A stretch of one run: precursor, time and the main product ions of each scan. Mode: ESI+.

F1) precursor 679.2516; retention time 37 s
{"data": {"126.9707": 0.04,"173.1267": 0.03,"205.0694": 0.03,"225.0026": 0.03,"235.0602": 0.04,"243.0950": 0.05,"250.1021": 0.04,"276.9900": 0.03,"300.1304": 0.03,"337.1025": 0.42,"338.0997": 0.03,"341.0431": 0.04,"353.1045": 0.03,"365.1359": 1.00,"366.1371": 0.27,"367.1512": 0.03,"431.9742": 0.04,"444.5049": 0.03,"455.8955": 0.04,"463.0066": 0.05,"476.9088": 0.05,"547.0456": 0.04,"583.7742": 0.04,"584.9978": 0.04,"619.2364": 0.03,"621.8980": 0.04,"622.0314": 0.08,"623.8945": 0.04}}

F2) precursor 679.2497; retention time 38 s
{"data": {"136.0270": 0.03,"214.9442": 0.03,"276.0088": 0.04,"307.9363": 0.03,"337.1056": 0.46,"337.2426": 0.04,"338.1088": 0.10,"339.1091": 0.04,"356.9556": 0.03,"361.9955": 0.03,"365.0927": 0.05,"365.1373": 1.00,"366.0122": 0.03,"366.0720": 0.03,"366.1278": 0.14,"367.1461": 0.04,"427.0728": 0.03,"451.0060": 0.03,"460.1890": 0.04,"470.0370": 0.05,"488.3781": 0.03,"501.9188": 0.03,"509.0844": 0.03,"514.8092": 0.03,"549.6016": 0.03,"551.5567": 0.04,"562.7813": 0.03,"627.3890": 0.04}}

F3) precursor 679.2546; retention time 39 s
{"data": {"149.0617": 0.05,"150.9669": 0.05,"175.0815": 0.04,"216.0057": 0.05,"246.0109": 0.06,"285.0914": 0.04,"294.0421": 0.04,"337.0422": 0.04,"337.1043": 0.53,"338.1115": 0.12,"350.0378": 0.04,"351.1090": 0.05,"359.9607": 0.04,"365.0882": 0.05,"365.1357": 1.00,"365.3605": 0.04,"366.1400": 0.22,"408.0833": 0.06,"425.1415": 0.04,"426.8040": 0.06,"468.8677": 0.04,"474.7853": 0.05,"484.8402": 0.05,"500.7915": 0.07,"533.0870": 0.04,"584.9005": 0.04,"597.6238": 0.04,"677.1578": 0.04}}

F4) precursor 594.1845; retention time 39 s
{"data": {"126.0650": 0.04,"237.0557": 0.05,"253.0673": 0.05,"272.8707": 0.04,"275.0401": 0.05,"276.0094": 0.04,"278.0527": 0.14,"280.0749": 0.13,"281.0735": 0.06,"281.1427": 0.04,"288.0260": 0.05,"296.0226": 0.05,"317.9818": 0.06,"326.8848": 0.05,"337.0396": 0.11,"337.1015": 1.00,"337.1871": 0.05,"338.0408": 0.05,"338.1080": 0.18,"399.0678": 0.05,"400.0784": 0.05,"425.0775": 0.06,"439.7835": 0.04,"454.0931": 0.06,"455.0984": 0.05,"462.9864": 0.06,"481.5526": 0.08,"555.9439": 0.08}}

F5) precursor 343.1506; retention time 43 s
{"data": {"105.0340": 0.50,"107.0361": 0.07,"109.1011": 0.04,"134.0464": 0.05,"145.0959": 0.06,"149.0625": 0.06,"153.0920": 0.04,"163.0339": 0.05,"163.0738": 1.00,"164.0753": 0.11,"166.0665": 0.08,"181.0523": 0.05,"213.1593": 0.05,"218.0465": 0.07,"233.0075": 0.06,"238.0891": 0.08,"254.9970": 0.04,"284.0656": 0.06,"288.9752": 0.06,"303.9933": 0.14,"326.1198": 0.04,"326.3552": 0.06}}

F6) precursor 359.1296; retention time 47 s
{"data": {"83.0857": 1.00,"84.0896": 0.07,"163.0764": 0.13,"180.0688": 0.21,"181.0730": 0.02,"198.0782": 0.06,"311.0373": 0.02,"338.0623": 0.02}}

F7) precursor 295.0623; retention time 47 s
{"data": {"83.0801": 0.10,"97.0874": 0.11,"123.0770": 0.09,"143.0816": 0.06,"153.0728": 0.08,"153.9474": 0.23,"164.9041": 0.05,"168.0186": 0.05,"168.0906": 0.09,"171.9548": 0.08,"183.1385": 0.08,"187.0153": 0.07,"193.1235": 0.06,"215.1791": 0.07,"230.9864": 0.10,"236.0194": 0.14,"254.0383": 0.06,"255.0377": 0.09,"256.0324": 0.06,"267.9503": 0.07,"272.0457": 1.00,"273.0544": 0.13,"277.0514": 0.07,"277.9425": 0.09,"282.1637": 0.08,"290.0001": 0.10,"290.0569": 0.26,"295.0645": 0.41}}

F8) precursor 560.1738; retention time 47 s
{"data": {"83.0854": 0.12,"119.9714": 0.05,"122.0929": 0.31,"123.0994": 0.04,"140.1076": 0.03,"149.0647": 0.02,"158.0097": 0.02,"197.0928": 0.05,"200.8105": 0.02,"202.0502": 1.00,"203.0520": 0.21,"204.0466": 0.02,"220.0603": 0.35,"221.0615": 0.14,"221.1441": 0.02,"301.1574": 0.04,"306.0256": 0.03,"326.8323": 0.02,"346.0719": 0.06,"351.0226": 0.02,"356.0687": 0.02,"381.1142": 0.30,"382.1190": 0.03,"383.1019": 0.07,"387.1129": 0.03,"389.1035": 0.02,"429.1612": 0.02,"537.0918": 0.02}}

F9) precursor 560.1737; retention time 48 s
{"data": {"83.0853": 0.09,"119.9739": 0.02,"122.0942": 0.28,"170.9740": 0.02,"197.0970": 0.08,"199.0885": 0.04,"202.0510": 1.00,"203.0538": 0.04,"204.0502": 0.07,"220.0611": 0.38,"221.0691": 0.02,"222.0549": 0.02,"333.9292": 0.02,"346.0716": 0.06,"350.0337": 0.03,"351.0167": 0.03,"381.1124": 0.29,"382.1139": 0.03,"383.1024": 0.02,"387.1114": 0.04,"388.1133": 0.04}}

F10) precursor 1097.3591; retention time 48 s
{"data": {"122.0951": 0.05,"197.0956": 0.09,"198.0990": 0.02,"202.0508": 1.00,"203.0553": 0.06,"204.0440": 0.06,"220.0604": 0.17,"301.1523": 0.04,"376.1546": 0.03,"381.1118": 0.76,"382.1149": 0.12,"383.1079": 0.09,"555.2186": 0.03,"556.2201": 0.02,"560.1736": 0.66,"561.1761": 0.19,"562.1720": 0.10,"739.2358": 0.16,"740.2422": 0.06,"741.2387": 0.04}}

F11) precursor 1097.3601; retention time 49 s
{"data": {"122.0921": 0.03,"197.0954": 0.09,"199.0908": 0.02,"202.0505": 1.00,"203.0537": 0.08,"204.0476": 0.03,"220.0620": 0.18,"301.1529": 0.02,"376.1583": 0.05,"381.1121": 0.79,"382.1144": 0.10,"383.1111": 0.10,"555.2222": 0.04,"556.2237": 0.02,"560.1744": 0.68,"561.1779": 0.15,"562.1722": 0.12,"739.2382": 0.20,"740.2452": 0.06,"741.2303": 0.05}}

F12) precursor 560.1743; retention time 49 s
{"data": {"83.0866": 0.06,"119.9739": 0.03,"122.0943": 0.21,"123.0978": 0.06,"197.0954": 0.06,"199.0858": 0.03,"200.0934": 0.03,"202.0495": 1.00,"203.0522": 0.08,"204.0459": 0.04,"220.0600": 0.21,"268.9401": 0.02,"346.0688": 0.02,"381.1137": 0.33,"382.1165": 0.05,"383.1146": 0.04,"387.1073": 0.02}}

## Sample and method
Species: Homo sapiens
Instrument: impact
Preparation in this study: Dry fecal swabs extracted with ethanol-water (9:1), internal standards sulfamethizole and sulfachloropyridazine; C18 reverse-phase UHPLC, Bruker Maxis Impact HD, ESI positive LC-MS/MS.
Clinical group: healthy
Material: feces
Time: day 18
Method: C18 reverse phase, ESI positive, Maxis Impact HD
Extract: ethanol-water (9:1)
Study: Malawi Legume Study
Keywords: Stool, metabolomics
